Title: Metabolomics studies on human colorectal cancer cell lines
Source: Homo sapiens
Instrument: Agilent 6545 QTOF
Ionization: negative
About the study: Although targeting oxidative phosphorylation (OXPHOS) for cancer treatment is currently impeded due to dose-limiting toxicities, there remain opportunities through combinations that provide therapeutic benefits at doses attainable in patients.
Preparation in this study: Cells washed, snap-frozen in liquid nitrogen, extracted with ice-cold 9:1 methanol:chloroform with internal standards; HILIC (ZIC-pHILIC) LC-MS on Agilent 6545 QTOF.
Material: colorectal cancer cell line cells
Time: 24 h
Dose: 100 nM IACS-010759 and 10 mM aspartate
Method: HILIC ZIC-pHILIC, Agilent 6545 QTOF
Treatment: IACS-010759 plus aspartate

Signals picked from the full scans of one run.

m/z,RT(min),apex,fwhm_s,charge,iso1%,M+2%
189.113,4.48,5.3e3,8,-,-,-
444.996,4.48,4.2e3,7,-,-,-
243.123,4.48,3.9e3,22,-,-,-
189.130,4.48,2.9e3,8,-,-,-
1030.352,4.48,2.9e3,11,1,55,-
115.076,4.48,2.8e3,7,-,-,-
526.350,4.48,2.7e3,7,-,-,-
129.055,4.49,8.1e3,8,-,-,-
129.070,4.49,4.8e3,7,-,-,-
311.188,4.49,4.2e3,26,-,-,-
87.008,4.49,2.9e3,60,-,-,-
514.670,4.49,2.0e3,10,-,-,-
214.162,4.50,8.4e3,6,-,-,-
197.154,4.50,4.9e3,5,-,-,-
175.097,4.50,2.8e3,20,-,-,-
187.097,4.50,2.7e3,11,-,-,-
435.105,4.50,2.4e3,9,-,-,-
257.174,4.50,2.2e3,6,-,-,-
385.208,4.50,2.2e3,7,-,-,-
197.171,4.50,2.2e3,5,-,-,-
329.192,4.50,1.9e3,8,-,-,-
213.076,4.52,3.5e3,14,-,-,-
201.076,4.52,3.5e3,9,-,-,-
273.132,4.52,3.4e3,16,-,-,-
205.108,4.52,3.3e3,13,-,-,-
157.086,4.52,2.7e3,8,-,-,-
345.153,4.52,2.7e3,7,-,-,-
301.165,4.52,2.6e3,5,-,-,-
185.082,4.52,2.6e3,11,-,-,-
199.007,4.52,2.5e3,5,-,-,-
135.985,4.52,2.5e3,149,-,-,-
289.152,4.53,6.3e3,5,-,-,-
211.115,4.53,5.7e3,10,-,-,-
512.333,4.53,3.3e3,3,-,-,-
259.117,4.53,2.8e3,5,-,-,-
183.102,4.53,2.5e3,18,-,-,-
203.091,4.53,2.4e3,9,-,-,-
229.107,4.53,2.4e3,10,-,-,-
261.133,4.53,2.3e3,5,-,-,-
231.123,4.53,2.2e3,20,-,-,-
200.129,4.53,2.0e3,5,-,-,-
226.109,4.53,1.9e3,5,-,-,-
227.129,4.54,4.9e3,8,-,-,-
344.207,4.54,3.1e3,4,-,-,-
247.456,4.54,2.9e3,3,-,-,-
330.192,4.54,2.2e3,7,-,-,-
329.157,4.54,2.1e3,6,-,-,-
295.002,4.54,1.9e3,30,-,-,-
227.146,4.55,2.2e3,5,-,-,-
283.286,4.56,2.3e3,6,-,-,-
293.196,4.59,5.0e3,11,-,-,-
742.568,4.59,3.9e3,7,-,-,-
418.100,4.59,3.0e3,5,-,-,-
108.020,4.62,2.0e3,39,-,-,-
247.453,4.63,2.9e3,5,-,-,-
807.502,4.64,2.0e3,6,-,-,-
141.924,4.65,2.3e3,47,-,-,-
122.898,4.69,5.9e3,98,-,-,-
904.552,4.69,2.3e3,79,-,-,-
225.111,4.69,1.9e3,11,-,-,-
283.283,4.70,2.4e3,17,-,-,-
112.028,4.71,2.1e3,77,-,-,-
765.564,4.72,2.4e3,16,-,-,-
562.900,4.74,2.7e3,4,-,-,-
189.032,4.74,2.0e3,4,-,-,-
331.001,4.74,1.9e3,5,-,-,-
169.098,4.75,3.5e3,36,-,-,-
227.147,4.76,2.3e3,26,-,-,-
842.551,4.76,2.3e3,30,1,46,-
717.555,4.76,2.1e3,7,-,-,-
876.521,4.76,1.9e3,61,-,-,-
603.988,4.78,2.6e3,11,-,-,-
807.501,4.78,1.9e3,5,-,-,-
273.133,4.78,1.9e3,19,-,-,-
250.977,4.79,2.7e3,28,-,-,-
213.113,4.79,2.2e3,9,-,-,-
112.015,4.80,4.0e3,94,-,-,-
594.989,4.80,1.9e3,9,-,-,-
154.037,4.84,2.1e3,24,-,-,-
120.053,4.85,5.3e3,16,-,-,-
765.517,4.87,2.1e3,16,-,-,-
746.517,4.88,4.7e3,8,-,-,-
220.065,4.89,2.8e3,22,-,-,-
765.550,4.91,2.5e3,13,-,-,-
644.987,4.91,1.9e3,5,-,-,-
122.912,4.96,3.0e3,95,-,-,-
544.993,4.97,2.6e3,15,-,-,-
189.031,4.98,2.7e3,141,-,-,-
247.456,4.99,3.5e3,12,-,-,-
560.900,5.01,5.9e3,8,-,-,-
250.977,5.01,2.3e3,26,-,-,-
173.045,5.02,2.9e3,89,-,-,-
154.037,5.02,2.4e3,26,-,-,-
297.191,5.05,4.7e3,13,-,-,-
188.093,5.06,3.5e3,57,-,-,-
418.099,5.07,3.3e3,22,-,-,-
295.002,5.07,1.9e3,13,-,-,-
120.053,5.08,5.6e3,22,-,-,-
746.546,5.08,2.1e3,18,-,-,-
394.998,5.10,2.7e3,5,-,-,-
562.900,5.12,2.8e3,7,-,-,-
560.900,5.14,5.9e3,13,-,-,-
342.024,5.14,2.7e3,9,-,-,-
144.045,5.14,2.3e3,65,-,-,-
117.910,5.15,2.2e3,74,-,-,-
345.000,5.16,2.6e3,53,-,-,-
819.589,5.18,2.0e3,6,-,-,-
311.189,5.20,2.4e3,20,-,-,-
84.021,5.23,2.2e3,26,-,-,-
188.052,5.24,2.0e3,69,-,-,-
214.144,5.26,2.8e3,12,-,-,-
255.252,5.27,2.2e3,22,-,-,-
544.992,5.28,2.4e3,10,-,-,-
166.070,5.28,1.9e3,30,-,-,-
195.005,5.28,1.9e3,20,-,-,-
188.035,5.29,3.4e3,76,-,-,-
742.568,5.29,2.2e3,5,-,-,-
247.455,5.31,3.4e3,17,-,-,-
236.111,5.31,2.6e3,14,-,-,-
241.162,5.31,2.4e3,13,-,-,-
236.093,5.32,5.2e3,14,-,-,-
203.110,5.33,2.5e3,7,-,-,-
250.980,5.33,1.9e3,8,-,-,-
418.100,5.35,2.9e3,11,-,-,-
200.129,5.36,2.1e3,3,-,-,-
201.077,5.36,2.0e3,18,-,-,-
257.102,5.38,2.4e3,48,-,-,-
220.065,5.41,2.6e3,13,-,-,-
187.061,5.41,2.5e3,15,-,-,-
213.076,5.41,1.9e3,14,-,-,-
257.083,5.42,3.0e3,51,-,-,-
560.900,5.44,5.3e3,22,-,-,-
444.996,5.44,2.8e3,13,-,-,-
190.071,5.45,5.1e3,30,-,-,-
544.992,5.45,2.2e3,14,-,-,-
120.053,5.46,4.8e3,9,-,-,-
60.010,5.46,2.3e3,30,-,-,-
293.196,5.49,2.0e3,13,-,-,-
137.987,5.51,2.0e3,25,-,-,-
494.994,5.59,2.6e3,26,-,-,-
716.552,5.59,1.9e3,18,-,-,-
352.098,5.60,3.5e3,11,-,-,-
594.990,5.60,2.1e3,10,-,-,-
250.976,5.62,2.4e3,25,-,-,-
416.111,5.63,2.7e3,28,-,-,-
122.968,5.64,2.6e3,93,-,-,-
120.053,5.65,5.1e3,4,-,-,-
247.455,5.65,3.6e3,7,-,-,-
170.997,5.67,2.2e3,45,-,-,-
416.088,5.69,5.5e3,53,-,-,-
471.966,5.71,2.2e3,4,-,-,-
603.987,5.71,2.2e3,6,-,-,-
220.937,5.71,1.9e3,9,-,-,-
255.252,5.72,2.0e3,14,-,-,-
352.098,5.77,3.9e3,6,-,-,-
247.460,5.77,3.6e3,7,-,-,-
172.958,5.77,2.6e3,49,-,-,-
544.991,5.77,2.3e3,3,-,-,-
253.018,5.78,2.6e3,54,-,-,-
372.098,5.78,1.9e3,39,-,-,-
326.031,5.80,2.2e3,102,-,-,-
76.981,5.81,2.5e3,87,-,-,-
471.966,5.85,2.8e3,5,-,-,-
544.991,5.87,2.2e3,5,-,-,-
245.918,5.88,2.2e3,141,-,-,-
95.980,5.88,2.2e3,61,-,-,-
354.074,5.89,2.1e3,32,-,-,-
354.052,5.91,3.2e3,51,-,-,-
416.111,5.91,3.0e3,5,-,-,-
98.955,5.91,2.5e3,38,-,-,-
436.110,5.93,2.2e3,18,-,-,-
252.034,5.94,7.6e3,60,-,-,-
352.097,5.95,5.4e3,9,-,-,-
120.053,5.95,4.7e3,16,-,-,-
342.026,5.95,4.3e3,68,-,-,-
164.035,5.95,2.9e3,60,-,-,-
716.553,5.95,2.7e3,12,-,-,-
471.966,5.96,2.8e3,4,-,-,-
344.041,5.97,2.7e3,95,-,-,-
250.976,5.97,2.5e3,16,-,-,-
433.067,5.97,2.0e3,11,-,-,-
108.997,5.99,2.0e3,18,-,-,-
109.000,6.02,2.0e3,5,-,-,-
418.100,6.03,2.9e3,4,-,-,-
247.454,6.07,3.9e3,5,-,-,-
293.197,6.07,2.3e3,24,-,-,-
435.105,6.08,8.2e3,5,1,27,-
795.555,6.08,2.0e3,34,-,-,-
247.459,6.09,4.2e3,14,-,-,-
344.999,6.09,3.0e3,25,-,-,-
726.543,6.11,1.9e3,51,-,-,-
250.979,6.13,2.5e3,7,-,-,-
339.221,6.13,2.5e3,18,-,-,-
742.568,6.13,2.4e3,5,-,-,-
233.039,6.13,2.1e3,87,-,-,-
471.966,6.14,3.1e3,6,-,-,-
354.074,6.17,2.0e3,9,-,-,-
562.901,6.20,2.3e3,8,-,-,-
352.097,6.21,5.5e3,7,-,-,-
235.006,6.23,3.0e3,5,-,-,-
